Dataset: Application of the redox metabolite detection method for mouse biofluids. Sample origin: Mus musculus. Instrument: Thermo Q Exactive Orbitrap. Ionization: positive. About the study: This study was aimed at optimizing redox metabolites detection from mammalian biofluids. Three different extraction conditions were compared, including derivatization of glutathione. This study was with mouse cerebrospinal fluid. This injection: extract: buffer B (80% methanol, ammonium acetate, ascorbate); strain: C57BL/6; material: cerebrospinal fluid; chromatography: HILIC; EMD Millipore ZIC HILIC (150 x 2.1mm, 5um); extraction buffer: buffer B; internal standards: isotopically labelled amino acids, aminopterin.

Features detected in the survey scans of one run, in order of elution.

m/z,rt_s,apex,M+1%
203.993,1128,1.5e4,-
400.856,1130,4.7e4,-
125.107,1130,2.3e4,-
278.927,1130,2.0e4,-
462.856,1130,1.9e4,-
170.925,1130,1.5e4,-
182.009,1130,1.5e4,-
340.915,1132,3.6e4,-
759.219,1132,2.4e4,-
260.912,1132,1.8e4,-
193.159,1132,1.6e4,-
107.085,1132,1.5e4,-
360.863,1133,1.9e4,-
140.107,1133,1.6e4,-
300.897,1135,4.8e4,-
476.198,1135,2.0e4,-
125.038,1135,1.9e4,-
129.066,1135,1.8e4,-
146.081,1135,1.7e4,-
120.024,1136,8.1e4,-
196.967,1136,5.7e4,-
400.882,1136,3.4e4,-
540.795,1136,1.6e4,-
166.086,1136,1.6e4,-
181.159,1136,1.6e4,-
172.141,1136,1.5e4,-
130.123,1136,1.4e4,-
139.018,1138,7.3e4,-
422.864,1138,5.5e4,-
297.925,1138,2.2e4,-
137.060,1138,1.8e4,-
376.900,1138,1.7e4,-
416.373,1138,1.7e4,-
221.138,1138,1.5e4,-
98.984,1139,3.1e4,-
172.097,1139,2.6e4,-
322.905,1139,2.0e4,-
298.922,1141,3.0e4,-
195.983,1141,2.9e4,-
440.837,1141,2.3e4,-
184.920,1141,2.3e4,-
200.951,1141,2.2e4,-
359.922,1141,1.8e4,-
214.939,1141,1.8e4,-
111.080,1141,1.5e4,-
164.930,1142,2.2e4,-
149.096,1142,1.7e4,-
146.925,1142,1.7e4,-
151.075,1142,1.6e4,-
143.070,1142,1.6e4,-
212.149,1142,1.5e4,-
284.920,1144,4.8e4,-
240.930,1144,4.3e4,-
166.107,1144,2.2e4,-
149.071,1144,1.9e4,-
344.887,1144,1.9e4,-
177.112,1144,1.8e4,-
188.941,1144,1.7e4,-
154.050,1144,1.6e4,-
139.087,1144,1.5e4,-
366.868,1145,4.4e4,-
280.923,1145,2.8e4,-
466.828,1145,2.4e4,-
332.900,1145,2.4e4,-
534.811,1145,2.2e4,-
280.911,1145,2.1e4,-
457.157,1145,2.0e4,-
322.294,1145,1.9e4,-
428.842,1145,1.8e4,-
166.046,1145,1.8e4,-
251.046,1145,1.8e4,-
572.791,1145,1.6e4,-
187.945,1145,1.6e4,-
362.871,1145,1.5e4,-
322.879,1147,4.5e4,-
398.871,1147,3.7e4,-
202.933,1147,3.3e4,-
472.833,1147,2.9e4,-
422.838,1147,2.5e4,-
208.118,1147,2.2e4,-
223.169,1147,2.1e4,-
384.879,1147,2.1e4,-
293.174,1147,1.8e4,-
124.076,1147,1.5e4,-
174.112,1147,1.5e4,-
454.842,1148,4.8e4,-
250.891,1148,4.4e4,-
250.050,1148,4.1e4,-
358.879,1148,3.8e4,-
388.851,1148,3.0e4,-
251.070,1148,1.7e4,-
292.908,1150,6.3e4,-
306.902,1150,4.8e4,-
464.843,1150,3.0e4,-
272.914,1150,2.8e4,-
396.847,1150,2.3e4,-
316.904,1150,2.1e4,-
262.912,1150,2.1e4,-
145.019,1150,2.0e4,-
162.953,1150,1.9e4,-
109.065,1150,1.5e4,-
546.793,1151,7.5e4,-
352.899,1151,5.7e4,-
378.904,1151,5.5e4,-
206.943,1151,5.5e4,-
480.821,1151,4.0e4,-
346.894,1151,3.4e4,-
692.748,1151,3.0e4,-
736.739,1151,2.9e4,-
570.807,1151,2.9e4,-
356.855,1151,2.4e4,-
462.819,1151,2.2e4,-
348.878,1151,2.1e4,-
538.805,1151,2.0e4,-
484.843,1153,6.3e4,-
652.756,1153,6.3e4,-
312.907,1153,5.6e4,-
290.883,1153,4.6e4,-
604.794,1153,4.3e4,-
676.769,1153,3.2e4,-
485.828,1153,3.0e4,-
478.837,1153,2.7e4,-
213.185,1153,2.4e4,-
157.086,1153,2.3e4,-
278.268,1153,1.9e4,-
150.091,1153,1.6e4,-
586.785,1154,4.5e4,-
496.819,1154,3.6e4,-
412.866,1154,3.1e4,-
752.761,1154,2.4e4,-
615.796,1154,2.3e4,-
239.127,1154,2.2e4,-
516.816,1154,2.1e4,-
261.120,1154,1.9e4,-
200.201,1154,1.8e4,-
152.071,1154,1.6e4,-
418.871,1156,5.6e4,-
626.788,1156,5.5e4,-
378.876,1156,5.2e4,-
590.806,1156,4.4e4,-
637.777,1156,4.1e4,-
774.743,1156,3.6e4,-
838.715,1156,2.5e4,-
154.086,1156,2.3e4,-
656.776,1156,2.1e4,-
463.833,1156,1.8e4,-
444.850,1157,4.5e4,-
182.190,1157,4.0e4,-
690.762,1157,4.0e4,-
120.089,1157,3.1e4,-
785.733,1157,2.8e4,-
572.820,1157,2.7e4,-
187.096,1157,2.4e4,-
602.783,1157,2.2e4,-
112.039,1157,1.4e4,-
141.066,1159,1.9e4,-
140.107,1159,1.7e4,-
606.293,1160,3.2e4,-
550.814,1160,2.4e4,-
241.154,1160,2.4e4,-
143.081,1160,1.8e4,-
815.747,1162,6.5e4,-
795.736,1162,6.1e4,-
899.727,1162,3.3e4,-
519.822,1162,3.1e4,-
185.165,1162,3.1e4,-
557.246,1162,2.9e4,-
825.266,1162,2.6e4,-
794.754,1162,1.9e4,-
551.812,1163,6.2e4,-
866.722,1163,5.9e4,-
625.800,1163,5.6e4,-
700.765,1163,5.5e4,-
128.945,1163,4.3e4,-
524.835,1163,4.1e4,-
679.770,1163,3.7e4,-
554.813,1163,3.0e4,-
836.743,1163,2.2e4,-
780.801,1165,8.1e4,-
531.815,1165,7.1e4,-
487.840,1165,6.9e4,-
773.755,1165,6.3e4,-
526.830,1165,4.4e4,-
136.076,1165,3.8e4,-
921.709,1165,2.7e4,-
688.302,1165,2.6e4,-
133.101,1165,2.1e4,-
584.797,1166,6.8e4,-
817.718,1166,3.8e4,-
123.080,1166,3.4e4,-
696.770,1166,2.2e4,-
500.329,1166,2.1e4,-
760.218,1166,1.8e4,-
73.196,1166,1.5e4,-
848.718,1168,7.4e4,-
897.756,1168,6.8e4,-
316.188,1168,5.5e4,-
118.050,1168,2.7e4,-
178.122,1168,2.3e4,-
200.172,1168,2.2e4,-
261.120,1168,2.1e4,-
668.294,1168,2.0e4,-
781.301,1168,2.0e4,-
167.143,1168,2.0e4,-
562.329,1168,1.8e4,-
212.032,1169,6.9e4,-
601.846,1169,5.8e4,-
822.741,1169,4.3e4,-
849.710,1169,2.4e4,-
128.071,1169,2.4e4,-
762.765,1171,8.2e4,-
593.830,1171,3.2e4,-
187.096,1171,2.3e4,-
98.984,1172,4.0e4,-
814.275,1172,3.5e4,-
274.894,1172,3.2e4,-
553.312,1172,2.9e4,-
170.950,1172,2.8e4,-
800.810,1174,4.8e4,-
528.855,1174,3.5e4,-
239.127,1174,2.0e4,-
939.746,1175,4.9e4,-
128.993,1175,4.6e4,-
128.915,1175,4.3e4,-
846.745,1175,4.2e4,-
572.820,1175,3.4e4,-
164.136,1175,2.9e4,-
677.310,1175,2.7e4,-
657.301,1175,2.7e4,-
877.746,1177,5.6e4,-
425.287,1177,5.1e4,-
659.776,1177,5.0e4,39
753.745,1177,4.3e4,-
464.856,1177,4.0e4,-
919.736,1177,3.9e4,-
901.700,1177,3.6e4,-
158.117,1177,3.5e4,-
166.975,1177,3.2e4,-
115.075,1177,2.7e4,-
163.112,1177,2.7e4,-
379.237,1177,2.6e4,-
868.727,1177,2.4e4,-
823.294,1177,2.1e4,-
280.162,1177,1.9e4,-
730.293,1177,1.9e4,-
864.783,1178,7.7e4,-
488.838,1178,7.5e4,-
910.722,1178,6.1e4,-
381.877,1178,6.0e4,-
212.935,1178,5.4e4,-
128.992,1178,5.2e4,-
950.736,1178,4.9e4,-
884.791,1178,3.2e4,-
615.311,1178,3.0e4,86
274.925,1178,2.7e4,-
116.016,1178,2.5e4,-
750.301,1178,2.4e4,-
865.282,1178,2.2e4,-
678.770,1180,8.0e4,-
643.837,1180,7.1e4,-
853.792,1180,6.5e4,-
769.810,1180,5.6e4,-
213.146,1180,5.3e4,-
413.859,1180,5.0e4,-
466.855,1180,3.9e4,-
674.836,1180,3.7e4,-
930.727,1180,2.9e4,-
739.312,1180,2.7e4,-
217.180,1180,2.6e4,-
803.283,1180,2.5e4,-
932.702,1181,8.2e4,-
837.727,1181,8.2e4,-
128.914,1181,4.9e4,-
234.905,1181,3.4e4,-
128.937,1181,2.1e4,-
137.025,1181,2.0e4,-
251.070,1181,1.9e4,-
143.154,1181,1.8e4,-
305.251,1181,1.8e4,-
435.854,1183,6.4e4,-
890.708,1183,5.0e4,-
342.886,1183,4.9e4,-
689.772,1183,4.9e4,-
128.962,1183,3.6e4,-
358.917,1183,3.4e4,-
708.311,1183,3.4e4,-
542.320,1183,3.3e4,-
274.935,1183,3.3e4,-
128.969,1183,2.3e4,-
835.756,1184,7.2e4,-
917.765,1184,7.1e4,-
954.683,1184,7.1e4,-
685.828,1184,6.3e4,-
382.878,1184,3.7e4,-
655.830,1184,3.4e4,-
635.320,1184,2.8e4,-
509.849,1184,2.2e4,-
760.218,1184,2.2e4,-
740.785,1186,8.1e4,-
539.846,1186,7.7e4,-
548.865,1186,7.4e4,-
811.801,1186,5.1e4,-
393.863,1186,4.6e4,-
497.855,1186,4.4e4,-
173.153,1186,3.0e4,-
923.682,1186,2.7e4,-
827.733,1186,2.6e4,-
912.693,1187,3.7e4,-
805.755,1187,3.0e4,-
550.815,1187,2.4e4,-
659.274,1187,2.3e4,-
959.754,1187,2.0e4,-
272.914,1187,1.9e4,-
477.846,1189,6.4e4,-
784.743,1189,5.9e4,-
888.739,1189,5.4e4,-
859.708,1189,3.9e4,-
697.320,1189,2.9e4,-
772.283,1189,2.8e4,-
425.867,1189,2.6e4,-
825.266,1189,2.3e4,-
125.107,1189,2.0e4,-
806.728,1190,3.8e4,-
686.199,1190,2.5e4,-
200.172,1190,2.1e4,-
155.047,1190,2.1e4,-
149.071,1190,1.9e4,-
908.746,1192,6.0e4,-
647.780,1192,3.2e4,-
895.781,1192,2.8e4,-
572.805,1193,5.1e4,-
273.167,1193,3.0e4,-
657.302,1193,2.1e4,-
84.044,1193,1.7e4,-
838.712,1196,2.3e4,-
624.790,1196,2.3e4,-
166.107,1198,2.8e4,-
158.117,1198,2.0e4,-
485.829,1198,1.8e4,-
137.060,1198,1.5e4,-
690.761,1199,4.2e4,-
782.732,1199,2.7e4,-
557.245,1199,2.5e4,-
443.837,1199,2.1e4,-
200.164,1199,1.8e4,-
498.830,1201,6.3e4,-
549.803,1201,4.0e4,-
732.749,1201,2.3e4,-
496.820,1201,2.1e4,-
188.129,1201,2.1e4,-
168.138,1201,1.8e4,-
128.949,1202,5.3e4,-
637.777,1202,3.9e4,-
602.784,1202,3.4e4,-
692.746,1202,3.0e4,-
656.776,1202,2.5e4,-
346.894,1204,2.6e4,-
358.879,1204,2.6e4,-
559.798,1204,2.5e4,-
539.802,1204,2.2e4,-
842.704,1204,2.0e4,-
570.807,1204,1.9e4,-
478.837,1205,2.7e4,-
398.872,1205,2.6e4,-
780.710,1205,2.0e4,-
124.097,1205,1.8e4,-
235.154,1205,1.7e4,-
652.757,1207,4.6e4,-
480.820,1207,2.6e4,-
152.070,1207,2.0e4,-
252.159,1207,1.7e4,-
212.164,1207,1.6e4,-
165.091,1207,1.6e4,-
502.812,1208,7.5e4,-
674.746,1208,3.9e4,-
454.842,1208,3.4e4,-
388.850,1208,3.1e4,-
436.840,1208,2.9e4,-
736.743,1208,2.5e4,-
464.843,1208,2.3e4,-
602.758,1208,2.2e4,-
96.081,1208,2.1e4,-
502.838,1208,1.6e4,-
238.180,1208,1.5e4,-
182.009,1208,1.5e4,-
568.783,1210,7.7e4,-
608.776,1210,3.8e4,-
608.801,1210,3.1e4,-
306.902,1210,3.0e4,-
412.866,1210,2.5e4,-
714.766,1210,2.0e4,-
181.159,1210,1.8e4,-
330.876,1211,3.8e4,-
440.838,1211,3.7e4,-
111.055,1211,2.8e4,-
280.923,1211,2.2e4,-
366.868,1211,2.1e4,-
670.802,1211,2.1e4,-
214.939,1211,1.9e4,-
155.047,1211,1.7e4,-
